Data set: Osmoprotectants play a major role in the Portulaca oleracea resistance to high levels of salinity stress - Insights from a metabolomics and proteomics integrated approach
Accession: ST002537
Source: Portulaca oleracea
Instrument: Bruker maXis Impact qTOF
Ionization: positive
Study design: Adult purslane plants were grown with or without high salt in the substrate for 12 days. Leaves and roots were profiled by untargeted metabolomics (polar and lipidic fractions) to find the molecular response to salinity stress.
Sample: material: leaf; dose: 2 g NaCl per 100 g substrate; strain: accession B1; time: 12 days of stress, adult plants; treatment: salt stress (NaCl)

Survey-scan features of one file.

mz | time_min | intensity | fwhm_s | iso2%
340.262 | 19.45 | 8.3e2 | 7 | -
486.870 | 19.46 | 9.4e2 | 4 | -
431.246 | 19.49 | 9.0e2 | 4 | -
345.138 | 19.50 | 1.1e3 | 3 | -
482.409 | 19.50 | 1.2e3 | 15 | -
331.925 | 19.54 | 9.0e2 | 6 | -
306.143 | 19.55 | 8.1e2 | 7 | -
371.104 | 19.56 | 8.7e2 | 7 | -
424.899 | 19.60 | 1.0e3 | 38 | -
506.858 | 19.60 | 9.8e2 | 4 | -
300.898 | 19.62 | 8.5e2 | 8 | -
340.261 | 19.64 | 8.8e2 | 4 | -
345.139 | 19.64 | 8.4e2 | 4 | -
491.842 | 19.66 | 1.3e3 | 34 | -
526.433 | 19.66 | 8.9e2 | 7 | -
492.841 | 19.67 | 8.6e2 | 14 | -
353.269 | 19.68 | 9.3e2 | 37 | -
964.817 | 19.74 | 8.7e2 | 10 | -
438.382 | 19.74 | 8.4e2 | 36 | -
406.332 | 19.75 | 8.5e2 | 7 | -
345.142 | 19.75 | 8.2e2 | 7 | -
725.568 | 19.79 | 1.0e3 | 12 | -
299.875 | 19.80 | 1.2e3 | 9 | -
340.262 | 19.80 | 9.4e2 | 8 | -
306.144 | 19.80 | 8.4e2 | 15 | -
616.260 | 19.84 | 8.4e2 | 3 | -
359.319 | 19.87 | 1.2e3 | 8 | -
363.314 | 19.88 | 9.6e2 | 2 | -
345.145 | 19.88 | 8.5e2 | 5 | -
397.274 | 19.89 | 8.3e2 | 11 | -
448.353 | 19.90 | 9.3e2 | 4 | -
586.363 | 19.90 | 8.4e2 | 10 | -
780.562 | 19.90 | 8.4e2 | 11 | -
506.855 | 19.90 | 9.0e2 | 5 | -
654.337 | 19.94 | 1.0e3 | 6 | -
300.898 | 19.96 | 1.0e3 | 14 | -
345.144 | 19.99 | 9.6e2 | 4 | -
430.912 | 19.99 | 8.5e2 | 4 | -
586.365 | 19.99 | 8.5e2 | 3 | -
438.381 | 20.01 | 1.0e3 | 2 | -
964.815 | 20.02 | 9.6e2 | 13 | -
